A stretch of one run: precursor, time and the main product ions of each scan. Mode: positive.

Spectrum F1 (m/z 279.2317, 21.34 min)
93.061; 86 | 94.048; 53 | 95.075; 93 | 121.030; 86 | 127.093; 100 | 149.021; 71 | 150.012; 46 | 174.058; 63 | 262.115; 63

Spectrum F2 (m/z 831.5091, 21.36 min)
100.034; 14 | 275.196; 12 | 299.332; 9 | 307.261; 13 | 315.070; 10 | 326.296; 9 | 353.232; 13 | 355.066; 12 | 361.184; 11 | 369.238; 10 | 379.387; 10 | 393.103; 11 | 418.159; 13 | 419.288; 16 | 441.228; 9 | 498.353; 14 | 508.302; 9 | 508.999; 11 | 511.140; 10 | 517.181; 12 | 519.180; 10 | 538.239; 10 | 547.227; 12 | 586.252; 10 | 660.383; 10 | 710.471; 11 | 813.548; 9 | 831.515; 100

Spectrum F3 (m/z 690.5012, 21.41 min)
117.091; 5 | 133.094; 5 | 269.192; 3 | 272.014; 3 | 272.162; 3 | 282.205; 3 | 309.186; 4 | 327.190; 3 | 328.675; 3 | 335.180; 6 | 353.224; 8 | 355.180; 4 | 365.270; 8 | 371.217; 3 | 380.189; 3 | 383.251; 3 | 389.233; 3 | 485.292; 3 | 549.374; 7 | 551.353; 3 | 565.075; 3 | 592.293; 4 | 633.610; 3 | 673.473; 39 | 674.452; 4 | 675.464; 3 | 688.498; 3 | 690.494; 100

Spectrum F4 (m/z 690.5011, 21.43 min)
99.071; 2 | 117.089; 4 | 119.081; 2 | 283.167; 4 | 297.151; 3 | 307.260; 3 | 311.181; 3 | 316.114; 4 | 341.073; 3 | 347.285; 3 | 353.214; 3 | 360.222; 2 | 384.219; 2 | 415.257; 4 | 430.300; 2 | 441.263; 3 | 443.240; 2 | 507.301; 2 | 547.356; 4 | 549.362; 4 | 550.378; 3 | 571.357; 2 | 630.408; 3 | 673.476; 27 | 674.485; 16 | 675.494; 6 | 688.244; 3 | 690.499; 100

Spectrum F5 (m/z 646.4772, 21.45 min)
107.082; 11 | 198.133; 6 | 222.064; 6 | 263.139; 6 | 293.211; 6 | 297.869; 6 | 301.820; 5 | 307.256; 14 | 309.183; 15 | 357.147; 5 | 379.263; 6 | 396.263; 6 | 398.172; 6 | 400.737; 6 | 415.242; 9 | 449.217; 9 | 467.285; 7 | 470.109; 6 | 503.297; 12 | 537.319; 7 | 576.336; 6 | 612.244; 7 | 629.444; 47 | 630.179; 7 | 630.464; 23 | 631.436; 14 | 644.494; 7 | 646.472; 100

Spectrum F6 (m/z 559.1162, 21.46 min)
95.080; 3 | 130.051; 5 | 283.258; 5 | 319.121; 4 | 335.031; 5 | 337.013; 4 | 346.038; 4 | 349.228; 4 | 360.047; 4 | 361.055; 6 | 362.039; 5 | 363.034; 13 | 366.998; 4 | 377.047; 5 | 378.995; 4 | 380.986; 3 | 383.227; 7 | 389.044; 5 | 395.000; 5 | 409.046; 10 | 415.396; 4 | 471.354; 4 | 503.316; 3 | 523.353; 4 | 542.346; 4 | 556.186; 4 | 556.383; 4 | 559.116; 100

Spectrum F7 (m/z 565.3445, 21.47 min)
135.122; 2 | 271.090; 2 | 297.175; 2 | 316.221; 3 | 337.186; 3 | 346.106; 2 | 348.108; 2 | 383.215; 2 | 428.250; 2 | 465.243; 2 | 562.395; 2 | 563.386; 100

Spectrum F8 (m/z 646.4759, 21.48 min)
103.077; 3 | 133.086; 3 | 280.067; 2 | 280.182; 3 | 301.135; 2 | 309.181; 3 | 338.249; 2 | 347.276; 3 | 353.209; 4 | 355.273; 3 | 371.234; 2 | 397.247; 2 | 441.258; 3 | 451.265; 2 | 459.289; 2 | 497.358; 3 | 503.308; 8 | 504.329; 3 | 544.890; 3 | 609.452; 2 | 627.163; 2 | 627.374; 3 | 629.184; 3 | 629.442; 53 | 630.450; 19 | 631.454; 4 | 644.232; 3 | 646.469; 100

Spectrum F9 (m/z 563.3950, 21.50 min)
91.048; 24 | 95.080; 34 | 96.084; 27 | 109.092; 31 | 270.029; 63 | 296.290; 20 | 317.243; 21 | 331.279; 22 | 336.095; 30 | 338.231; 30 | 352.115; 22 | 384.113; 22 | 399.184; 40 | 417.246; 21 | 419.202; 22 | 434.189; 23 | 454.181; 23 | 462.338; 28 | 463.393; 22 | 469.328; 28 | 484.195; 31 | 507.371; 54 | 517.335; 27 | 545.386; 22 | 548.345; 23 | 560.398; 49 | 561.128; 51 | 561.346; 100

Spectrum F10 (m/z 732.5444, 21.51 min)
109.112; 4 | 253.092; 4 | 291.214; 19 | 292.206; 5 | 307.259; 16 | 308.255; 7 | 309.179; 5 | 327.184; 5 | 345.265; 4 | 353.216; 9 | 395.303; 5 | 407.321; 6 | 425.299; 6 | 448.113; 4 | 465.348; 4 | 477.340; 4 | 484.327; 4 | 485.270; 6 | 523.372; 9 | 539.418; 6 | 542.366; 5 | 602.300; 5 | 715.522; 30 | 716.509; 14 | 717.528; 10 | 730.334; 5 | 730.483; 5 | 732.547; 100

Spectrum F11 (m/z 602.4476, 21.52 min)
96.048; 7 | 109.073; 7 | 132.963; 7 | 267.968; 7 | 294.056; 8 | 302.185; 7 | 328.222; 7 | 346.258; 6 | 347.273; 8 | 353.209; 7 | 397.239; 17 | 409.314; 8 | 415.245; 22 | 437.214; 7 | 459.288; 11 | 460.266; 8 | 461.288; 7 | 479.344; 8 | 517.376; 7 | 540.436; 8 | 541.391; 13 | 556.235; 7 | 585.422; 83 | 586.423; 36 | 587.417; 15 | 600.180; 13 | 600.334; 16 | 602.442; 100

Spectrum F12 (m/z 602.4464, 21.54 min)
123.069; 5 | 130.036; 5 | 263.135; 5 | 270.040; 5 | 285.135; 5 | 286.135; 5 | 326.092; 5 | 327.201; 6 | 353.206; 5 | 355.245; 8 | 361.852; 5 | 371.233; 8 | 394.292; 5 | 409.306; 8 | 451.258; 5 | 459.273; 26 | 487.301; 5 | 497.352; 5 | 541.614; 5 | 542.398; 10 | 547.346; 5 | 563.303; 7 | 585.415; 91 | 586.425; 37 | 587.432; 22 | 599.413; 5 | 600.393; 7 | 602.448; 100

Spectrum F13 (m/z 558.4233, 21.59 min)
117.088; 9 | 131.083; 5 | 132.063; 4 | 133.087; 15 | 150.038; 4 | 221.133; 5 | 259.220; 6 | 283.205; 4 | 309.199; 6 | 310.187; 4 | 322.273; 5 | 327.206; 8 | 371.242; 7 | 415.259; 23 | 416.243; 4 | 421.335; 6 | 453.322; 8 | 469.311; 5 | 485.353; 6 | 497.362; 8 | 503.362; 10 | 523.352; 5 | 527.293; 6 | 541.393; 100 | 542.388; 27 | 543.430; 6 | 555.283; 5 | 556.343; 8

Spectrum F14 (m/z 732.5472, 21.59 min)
117.090; 5 | 121.097; 4 | 133.080; 2 | 270.035; 2 | 271.037; 2 | 291.219; 11 | 297.279; 2 | 307.263; 8 | 308.272; 2 | 349.258; 11 | 350.258; 5 | 407.302; 8 | 408.301; 2 | 418.145; 2 | 425.298; 3 | 440.137; 2 | 460.126; 2 | 465.330; 3 | 483.361; 3 | 523.434; 2 | 530.288; 2 | 541.385; 4 | 715.508; 29 | 716.519; 16 | 717.092; 2 | 717.528; 2 | 730.393; 2 | 732.540; 100

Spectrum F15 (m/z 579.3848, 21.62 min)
100.074; 4 | 117.061; 4 | 160.094; 5 | 286.132; 5 | 293.219; 4 | 302.096; 5 | 307.251; 8 | 320.116; 4 | 356.274; 4 | 359.192; 4 | 367.076; 5 | 368.208; 4 | 377.201; 4 | 409.086; 4 | 474.196; 4 | 489.231; 6 | 509.167; 4 | 516.380; 4 | 517.381; 4 | 525.296; 4 | 526.207; 5 | 533.608; 4 | 542.239; 5 | 544.240; 6 | 561.365; 8 | 563.305; 4 | 577.400; 11 | 579.383; 100

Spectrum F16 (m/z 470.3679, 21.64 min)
99.025; 8 | 105.062; 9 | 107.085; 20 | 117.089; 8 | 133.086; 24 | 259.227; 9 | 281.120; 9 | 287.146; 8 | 294.267; 8 | 312.040; 8 | 327.200; 37 | 328.198; 10 | 335.073; 8 | 359.142; 8 | 376.220; 8 | 379.361; 8 | 393.316; 7 | 395.289; 11 | 399.322; 7 | 401.152; 8 | 405.179; 9 | 427.174; 8 | 431.187; 9 | 436.318; 8 | 453.336; 100 | 454.340; 17 | 467.342; 11 | 468.358; 30

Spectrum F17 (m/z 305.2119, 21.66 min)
91.051; 100 | 95.083; 64 | 107.103; 22 | 111.065; 70 | 121.090; 81 | 135.077; 75 | 239.198; 15 | 285.227; 42 | 289.197; 73 | 290.217; 64 | 290.956; 75

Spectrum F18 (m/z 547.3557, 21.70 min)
95.016; 1 | 105.067; 1 | 123.077; 1 | 268.051; 1 | 272.182; 1 | 277.169; 6 | 278.185; 1 | 284.835; 1 | 309.168; 11 | 310.165; 2 | 313.169; 1 | 336.247; 1 | 348.669; 1 | 363.145; 1 | 384.338; 1 | 459.373; 1 | 468.293; 1 | 470.065; 1 | 473.378; 2 | 491.351; 1 | 492.373; 1 | 527.189; 1 | 530.203; 1 | 531.367; 2 | 532.362; 1 | 545.002; 1 | 545.338; 3 | 547.357; 100

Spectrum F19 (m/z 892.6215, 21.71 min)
299.026; 88 | 305.179; 56 | 376.279; 64 | 378.207; 70 | 385.041; 50 | 414.315; 60 | 423.335; 68 | 432.318; 66 | 448.157; 70 | 449.170; 50 | 470.219; 52 | 478.349; 60 | 501.295; 74 | 517.392; 60 | 520.364; 64 | 522.296; 54 | 525.328; 48 | 531.355; 100 | 550.383; 100 | 552.080; 68 | 555.248; 58 | 565.659; 60 | 598.282; 48 | 624.808; 82 | 656.126; 60 | 662.073; 50 | 753.310; 52 | 841.827; 70

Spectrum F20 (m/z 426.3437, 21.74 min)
100.079; 8 | 105.067; 9 | 109.092; 9 | 111.075; 7 | 121.102; 12 | 133.088; 27 | 145.088; 8 | 171.179; 8 | 259.223; 8 | 283.177; 36 | 284.181; 13 | 285.172; 7 | 296.129; 7 | 306.168; 10 | 308.014; 8 | 354.240; 7 | 355.261; 7 | 356.334; 7 | 361.300; 8 | 365.299; 17 | 371.420; 8 | 388.244; 11 | 389.251; 7 | 392.325; 7 | 405.322; 7 | 407.290; 11 | 409.321; 100 | 410.326; 38

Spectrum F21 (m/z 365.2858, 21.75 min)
91.049; 9 | 97.988; 7 | 98.979; 6 | 100.096; 6 | 109.094; 8 | 141.042; 7 | 144.091; 6 | 259.097; 11 | 265.049; 21 | 266.042; 7 | 268.045; 7 | 282.110; 6 | 283.019; 7 | 293.070; 7 | 305.037; 6 | 305.173; 7 | 322.039; 6 | 324.049; 8 | 327.056; 6 | 333.034; 7 | 336.022; 6 | 348.706; 6 | 349.045; 12 | 349.271; 6 | 350.046; 33 | 351.044; 20 | 352.043; 20 | 363.245; 100

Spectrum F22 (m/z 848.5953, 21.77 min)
101.091; 55 | 113.090; 45 | 115.066; 66 | 147.004; 45 | 270.072; 47 | 312.150; 48 | 341.149; 42 | 341.300; 53 | 350.273; 52 | 361.029; 41 | 367.266; 47 | 382.302; 42 | 394.301; 63 | 396.271; 45 | 399.143; 43 | 412.272; 46 | 431.297; 47 | 437.260; 69 | 447.096; 54 | 473.272; 44 | 481.229; 54 | 560.360; 44 | 610.130; 49 | 617.425; 49 | 717.966; 60 | 767.370; 47 | 790.372; 43 | 848.602; 100

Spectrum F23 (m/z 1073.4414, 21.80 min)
281.099; 4 | 367.130; 10 | 385.147; 4 | 453.168; 11 | 457.323; 2 | 459.351; 2 | 471.184; 6 | 539.211; 12 | 540.206; 8 | 557.220; 7 | 625.247; 11 | 626.250; 2 | 627.237; 2 | 643.258; 7 | 711.293; 4 | 712.329; 3 | 729.296; 4 | 731.293; 2 | 797.324; 6 | 798.309; 3 | 815.330; 3 | 816.299; 3 | 883.357; 6 | 901.389; 2 | 969.392; 5 | 987.396; 4 | 1071.466; 2 | 1073.436; 100

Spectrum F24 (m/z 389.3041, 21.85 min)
88.077; 28 | 101.063; 46 | 105.061; 80 | 109.110; 45 | 264.323; 22 | 277.990; 27 | 278.152; 23 | 289.214; 92 | 290.230; 28 | 293.219; 30 | 307.242; 20 | 313.212; 27 | 324.333; 25 | 325.328; 46 | 326.318; 21 | 327.273; 33 | 331.192; 27 | 343.302; 23 | 348.252; 42 | 352.073; 21 | 353.254; 40 | 354.195; 40 | 355.126; 33 | 356.129; 32 | 360.091; 25 | 370.168; 25 | 371.282; 100 | 387.274; 52

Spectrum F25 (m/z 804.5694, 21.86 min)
274.203; 23 | 283.203; 22 | 290.122; 37 | 299.178; 21 | 302.139; 25 | 316.129; 32 | 319.247; 20 | 331.996; 24 | 340.117; 25 | 342.969; 21 | 367.278; 22 | 406.105; 25 | 407.285; 20 | 409.242; 22 | 453.526; 25 | 462.195; 21 | 471.027; 23 | 538.326; 20 | 550.483; 22 | 551.453; 28 | 560.283; 21 | 585.251; 25 | 630.160; 24 | 646.417; 26 | 693.383; 20 | 770.313; 22 | 788.498; 30 | 804.568; 100

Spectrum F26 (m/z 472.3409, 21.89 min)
106.081; 4 | 107.091; 7 | 108.094; 4 | 109.096; 6 | 116.043; 4 | 131.086; 6 | 147.119; 5 | 171.112; 4 | 199.136; 4 | 267.095; 4 | 271.208; 33 | 272.207; 11 | 305.069; 4 | 309.188; 5 | 330.119; 4 | 355.258; 14 | 390.286; 4 | 395.293; 100 | 396.303; 25 | 415.307; 5 | 446.290; 4 | 454.326; 94 | 455.328; 43 | 455.470; 4 | 456.317; 8 | 457.992; 4 | 470.406; 8 | 472.334; 43

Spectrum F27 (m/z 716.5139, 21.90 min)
117.086; 12 | 149.025; 6 | 157.157; 5 | 258.193; 6 | 291.207; 5 | 299.149; 5 | 346.065; 5 | 366.214; 6 | 369.245; 6 | 377.211; 5 | 389.271; 5 | 391.196; 7 | 407.297; 5 | 418.242; 5 | 425.272; 6 | 427.296; 7 | 466.214; 6 | 466.323; 6 | 467.202; 7 | 468.328; 6 | 472.327; 12 | 483.435; 6 | 643.229; 5 | 678.286; 5 | 685.267; 7 | 699.446; 7 | 714.407; 7 | 716.514; 100

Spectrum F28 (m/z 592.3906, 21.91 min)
102.957; 5 | 107.090; 6 | 130.074; 5 | 139.909; 5 | 253.108; 5 | 254.094; 6 | 261.115; 6 | 285.198; 4 | 308.200; 5 | 309.182; 6 | 315.929; 5 | 316.105; 8 | 329.187; 5 | 368.245; 7 | 382.098; 5 | 385.318; 4 | 426.069; 6 | 452.138; 5 | 460.272; 6 | 513.165; 5 | 531.344; 10 | 533.357; 8 | 557.320; 6 | 561.274; 8 | 575.406; 5 | 589.399; 7 | 590.403; 16 | 592.399; 100

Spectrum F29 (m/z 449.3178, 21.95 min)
119.087; 3 | 121.051; 2 | 134.112; 2 | 138.093; 2 | 284.255; 2 | 285.186; 2 | 293.197; 3 | 297.293; 2 | 312.060; 3 | 317.165; 2 | 318.014; 2 | 322.202; 3 | 329.087; 2 | 348.187; 2 | 351.111; 3 | 369.289; 4 | 376.184; 2 | 377.014; 2 | 380.298; 2 | 385.229; 2 | 390.115; 2 | 395.282; 5 | 402.172; 3 | 416.125; 3 | 430.145; 3 | 431.100; 2 | 447.307; 100 | 449.321; 91

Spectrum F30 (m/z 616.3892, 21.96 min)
130.034; 19 | 251.113; 25 | 279.077; 24 | 291.206; 27 | 309.144; 71 | 323.202; 42 | 327.204; 17 | 329.263; 19 | 367.197; 100 | 368.187; 27 | 373.251; 19 | 381.239; 28 | 408.235; 22 | 425.229; 46 | 432.249; 24 | 435.278; 23 | 441.299; 18 | 443.243; 20 | 483.279; 64 | 497.328; 27 | 521.322; 18 | 541.320; 46 | 581.301; 21 | 599.356; 84 | 600.356; 38 | 605.358; 20 | 614.330; 22 | 614.498; 23

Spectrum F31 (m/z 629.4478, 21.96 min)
100.036; 35 | 102.094; 24 | 105.074; 23 | 125.020; 18 | 177.135; 20 | 267.258; 19 | 281.196; 18 | 293.175; 18 | 313.166; 28 | 316.115; 21 | 316.194; 25 | 332.274; 21 | 345.096; 22 | 355.317; 20 | 401.295; 18 | 409.284; 21 | 411.320; 100 | 412.329; 70 | 413.339; 31 | 450.175; 17 | 487.331; 19 | 500.224; 22 | 516.288; 18 | 542.166; 18 | 576.406; 19 | 627.339; 20 | 627.477; 25 | 629.442; 45

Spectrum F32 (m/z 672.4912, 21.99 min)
101.061; 7 | 316.132; 6 | 320.254; 7 | 321.224; 5 | 322.173; 5 | 327.211; 6 | 338.091; 6 | 357.167; 6 | 361.172; 17 | 398.822; 6 | 420.335; 5 | 421.222; 5 | 423.277; 9 | 424.297; 11 | 437.297; 8 | 467.060; 6 | 495.301; 5 | 551.218; 5 | 575.847; 6 | 590.321; 5 | 603.379; 5 | 613.362; 7 | 619.421; 5 | 653.485; 7 | 655.462; 7 | 667.391; 6 | 670.401; 5 | 672.484; 100

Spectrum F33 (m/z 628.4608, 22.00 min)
106.074; 14 | 109.107; 23 | 130.037; 27 | 135.095; 14 | 261.120; 14 | 270.043; 16 | 282.155; 13 | 283.169; 15 | 307.259; 14 | 313.171; 93 | 313.295; 23 | 316.110; 39 | 317.137; 15 | 339.189; 32 | 353.151; 20 | 361.143; 18 | 370.179; 16 | 411.128; 15 | 411.313; 83 | 412.304; 20 | 415.174; 14 | 477.255; 14 | 491.252; 15 | 557.432; 20 | 575.424; 24 | 611.407; 26 | 626.349; 20 | 628.460; 100

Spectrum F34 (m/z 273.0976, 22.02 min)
91.063; 7 | 93.056; 8 | 103.051; 8 | 106.090; 9 | 107.056; 8 | 108.076; 4 | 109.061; 8 | 109.108; 13 | 111.075; 8 | 113.050; 5 | 117.064; 7 | 119.084; 13 | 120.081; 6 | 134.097; 1 | 140.052; 33 | 141.049; 6 | 142.069; 8 | 143.080; 7 | 145.099; 8 | 166.915; 4 | 167.063; 8 | 168.063; 7 | 174.188; 3 | 181.860; 4 | 195.055; 6 | 271.095; 7 | 271.279; 2 | 273.099; 100

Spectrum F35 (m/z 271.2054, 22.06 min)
91.048; 24 | 93.063; 21 | 95.100; 13 | 97.072; 22 | 103.049; 31 | 105.073; 100 | 105.866; 6 | 106.067; 12 | 107.066; 16 | 108.059; 22 | 109.107; 45 | 109.870; 5 | 116.058; 28 | 116.966; 6 | 117.068; 18 | 119.079; 23 | 121.056; 15 | 127.126; 16 | 128.051; 19 | 129.062; 11 | 131.095; 24 | 134.107; 19 | 135.074; 5 | 140.052; 13 | 143.085; 12 | 147.067; 19 | 269.125; 13 | 271.204; 71

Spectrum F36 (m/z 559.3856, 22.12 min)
98.093; 5 | 107.043; 3 | 110.066; 4 | 112.071; 3 | 117.094; 3 | 121.097; 3 | 284.170; 3 | 307.267; 3 | 326.141; 3 | 349.267; 5 | 367.232; 3 | 396.320; 3 | 407.214; 3 | 412.251; 3 | 414.303; 3 | 442.337; 15 | 447.195; 3 | 459.310; 3 | 465.283; 4 | 487.348; 6 | 491.381; 3 | 505.352; 6 | 517.343; 5 | 523.379; 3 | 539.428; 3 | 556.352; 4 | 557.382; 4 | 559.387; 100

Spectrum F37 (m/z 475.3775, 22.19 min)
91.051; 52 | 107.079; 71 | 109.100; 31 | 133.105; 28 | 137.099; 28 | 149.091; 28 | 297.171; 26 | 309.255; 30 | 315.249; 26 | 319.106; 26 | 324.312; 26 | 341.277; 28 | 361.205; 26 | 362.167; 33 | 389.293; 26 | 408.222; 33 | 413.301; 35 | 418.247; 31 | 422.306; 59 | 428.244; 31 | 437.294; 32 | 438.286; 33 | 444.096; 28 | 454.316; 26 | 456.325; 30 | 457.355; 100 | 461.414; 26 | 473.305; 56

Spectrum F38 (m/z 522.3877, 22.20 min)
107.083; 2 | 128.052; 2 | 176.094; 2 | 177.098; 2 | 262.115; 2 | 270.071; 13 | 271.082; 3 | 288.084; 19 | 289.087; 3 | 299.198; 2 | 319.146; 2 | 330.130; 4 | 344.071; 7 | 351.296; 2 | 362.214; 2 | 365.129; 2 | 374.109; 2 | 386.110; 3 | 404.133; 6 | 407.199; 2 | 424.138; 2 | 471.346; 2 | 512.402; 2 | 519.386; 2 | 520.180; 13 | 520.602; 2 | 520.777; 2 | 522.388; 100

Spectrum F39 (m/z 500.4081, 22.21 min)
110.057; 15 | 112.087; 9 | 118.078; 16 | 135.077; 12 | 154.076; 15 | 155.084; 20 | 244.164; 9 | 262.181; 27 | 263.177; 17 | 282.272; 16 | 293.209; 12 | 312.284; 17 | 347.757; 14 | 356.320; 72 | 357.313; 43 | 357.702; 12 | 373.344; 22 | 395.307; 12 | 411.045; 10 | 413.324; 12 | 414.298; 12 | 449.315; 24 | 452.228; 10 | 482.394; 89 | 483.392; 42 | 484.390; 26 | 498.300; 13 | 500.401; 100

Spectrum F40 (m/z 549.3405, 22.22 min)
99.084; 4 | 118.098; 4 | 156.060; 4 | 261.754; 5 | 270.017; 5 | 272.189; 4 | 281.167; 5 | 302.110; 4 | 306.077; 4 | 307.187; 16 | 308.289; 7 | 311.183; 25 | 339.197; 6 | 340.138; 5 | 355.263; 8 | 357.243; 4 | 391.213; 6 | 415.230; 5 | 436.261; 4 | 441.290; 4 | 468.244; 5 | 477.371; 4 | 491.149; 7 | 495.347; 4 | 511.127; 5 | 531.339; 7 | 546.322; 6 | 547.366; 100

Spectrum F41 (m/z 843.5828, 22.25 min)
102.094; 44 | 138.082; 26 | 245.041; 30 | 307.030; 27 | 323.076; 25 | 328.187; 25 | 363.246; 43 | 379.150; 25 | 419.260; 100 | 420.261; 74 | 433.342; 65 | 434.319; 27 | 459.144; 36 | 478.352; 25 | 481.283; 32 | 482.240; 28 | 488.273; 28 | 505.264; 25 | 514.150; 25 | 517.220; 29 | 544.450; 29 | 577.185; 30 | 597.483; 50 | 622.209; 26 | 625.088; 30 | 625.460; 36 | 626.468; 62 | 776.498; 25

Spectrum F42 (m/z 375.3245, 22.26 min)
95.082; 32 | 105.073; 55 | 110.060; 45 | 111.030; 50 | 111.141; 100 | 121.092; 47 | 156.087; 28 | 257.213; 41 | 263.079; 32 | 270.056; 36 | 272.221; 29 | 282.284; 27 | 287.258; 41 | 288.228; 27 | 289.215; 28 | 291.066; 40 | 299.207; 29 | 301.072; 28 | 323.242; 41 | 341.229; 34 | 343.031; 45 | 343.212; 33 | 358.161; 37 | 358.280; 33 | 359.199; 38 | 360.332; 38 | 373.268; 41 | 373.366; 43

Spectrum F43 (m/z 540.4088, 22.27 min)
100.081; 29 | 107.085; 35 | 273.200; 26 | 273.951; 24 | 289.030; 28 | 292.054; 65 | 310.068; 63 | 346.983; 25 | 362.984; 32 | 368.328; 28 | 390.216; 28 | 426.113; 41 | 439.402; 45 | 453.335; 62 | 458.376; 44 | 465.094; 32 | 471.322; 27 | 479.284; 33 | 488.341; 30 | 489.372; 43 | 505.350; 29 | 505.714; 25 | 507.365; 77 | 508.376; 30 | 523.388; 35 | 525.378; 34 | 537.434; 40 | 538.402; 100

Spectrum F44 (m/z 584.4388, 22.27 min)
101.060; 44 | 105.065; 100 | 110.065; 51 | 111.080; 52 | 261.211; 47 | 272.219; 45 | 293.179; 66 | 297.250; 49 | 319.097; 44 | 327.083; 47 | 327.170; 42 | 332.157; 43 | 338.092; 64 | 339.178; 60 | 378.145; 55 | 381.219; 61 | 434.325; 42 | 449.224; 43 | 498.399; 55 | 509.000; 42 | 515.400; 42 | 523.367; 44 | 547.127; 51 | 548.283; 50 | 565.337; 52 | 567.399; 89 | 568.430; 62 | 582.477; 68

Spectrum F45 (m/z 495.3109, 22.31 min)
95.075; 3 | 113.016; 5 | 123.078; 4 | 130.042; 100 | 131.040; 8 | 132.045; 3 | 132.986; 3 | 248.045; 4 | 249.070; 3 | 277.228; 3 | 281.187; 3 | 289.147; 3 | 292.251; 4 | 326.068; 3 | 335.307; 3 | 397.262; 3 | 415.297; 3 | 425.303; 3 | 458.317; 5 | 459.367; 6 | 460.316; 3 | 476.267; 5 | 478.317; 4 | 479.293; 5 | 480.203; 4 | 480.388; 3 | 493.351; 23 | 495.307; 94

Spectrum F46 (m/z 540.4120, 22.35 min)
97.059; 12 | 105.072; 16 | 115.073; 43 | 117.087; 23 | 146.051; 11 | 157.116; 25 | 291.220; 16 | 292.070; 23 | 299.979; 11 | 309.220; 27 | 349.259; 14 | 369.269; 10 | 372.176; 11 | 421.350; 13 | 455.364; 10 | 459.275; 12 | 469.339; 11 | 471.345; 21 | 484.415; 10 | 487.330; 22 | 489.382; 15 | 505.341; 20 | 507.362; 23 | 523.376; 100 | 524.372; 24 | 537.399; 13 | 538.322; 25 | 540.406; 40

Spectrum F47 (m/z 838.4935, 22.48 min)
52.077; 18 | 147.120; 19 | 265.153; 21 | 282.037; 16 | 293.182; 17 | 316.133; 23 | 335.185; 16 | 337.197; 15 | 352.139; 18 | 353.121; 20 | 365.150; 18 | 377.132; 16 | 407.299; 58 | 408.310; 16 | 431.257; 16 | 436.182; 16 | 475.224; 16 | 496.133; 18 | 497.336; 16 | 511.337; 17 | 527.107; 18 | 557.192; 18 | 569.302; 19 | 631.235; 19 | 667.399; 17 | 704.614; 15 | 794.337; 15 | 838.482; 100

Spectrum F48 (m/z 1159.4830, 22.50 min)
155.068; 3 | 345.136; 2 | 385.142; 3 | 413.184; 2 | 471.183; 4 | 533.401; 3 | 539.208; 5 | 540.199; 3 | 557.228; 6 | 625.245; 8 | 626.249; 2 | 643.254; 6 | 711.291; 7 | 712.288; 6 | 729.283; 6 | 797.324; 4 | 798.356; 2 | 815.331; 3 | 883.373; 6 | 969.407; 3 | 987.407; 3 | 1055.417; 2 | 1073.442; 2 | 1154.508; 4 | 1155.519; 15 | 1156.540; 6 | 1157.530; 3 | 1159.474; 100

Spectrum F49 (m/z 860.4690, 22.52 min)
151.971; 100 | 285.060; 22 | 312.298; 22 | 322.056; 22 | 332.064; 44 | 335.215; 32 | 347.045; 24 | 347.178; 40 | 375.181; 25 | 397.231; 30 | 405.114; 28 | 406.132; 29 | 407.317; 24 | 417.296; 23 | 421.220; 28 | 430.378; 26 | 434.202; 23 | 467.283; 25 | 475.386; 23 | 513.328; 28 | 514.033; 22 | 523.251; 48 | 537.459; 22 | 546.070; 29 | 553.795; 31 | 816.250; 26 | 844.474; 23 | 860.467; 46

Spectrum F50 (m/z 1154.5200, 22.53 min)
155.072; 20 | 311.310; 4 | 327.137; 8 | 345.178; 4 | 367.132; 7 | 369.087; 5 | 390.150; 4 | 453.171; 9 | 517.221; 5 | 518.254; 4 | 539.205; 15 | 540.425; 5 | 557.224; 7 | 604.300; 4 | 621.267; 3 | 625.240; 8 | 643.260; 8 | 649.377; 4 | 691.659; 3 | 711.271; 13 | 730.302; 5 | 797.328; 6 | 815.326; 4 | 883.346; 7 | 947.404; 3 | 969.401; 11 | 1073.448; 4 | 1154.521; 100

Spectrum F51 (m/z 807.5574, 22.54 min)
133.084; 3 | 265.116; 4 | 280.143; 3 | 308.156; 4 | 308.887; 3 | 365.207; 31 | 366.213; 7 | 366.339; 5 | 367.213; 4 | 382.215; 3 | 383.220; 6 | 384.215; 6 | 435.916; 3 | 454.033; 3 | 465.225; 6 | 466.239; 5 | 467.336; 3 | 550.106; 4 | 565.431; 6 | 566.339; 9 | 619.437; 3 | 648.452; 3 | 666.428; 7 | 737.157; 4 | 760.022; 4 | 764.583; 3 | 781.398; 4 | 807.552; 100

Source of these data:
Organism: Bacteria (unidentified marine isolate)
Instrument: micrOTOF-Q II
Preparation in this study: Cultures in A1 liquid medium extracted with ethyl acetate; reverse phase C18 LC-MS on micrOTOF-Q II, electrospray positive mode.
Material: bacterial culture extract
Insecticidal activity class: C
Method: C18 reverse phase, ESI positive, micrOTOF-Q II
Medium: A1 liquid medium
Extract: ethyl acetate
Data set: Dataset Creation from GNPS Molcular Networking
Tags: Marine, Bacteria
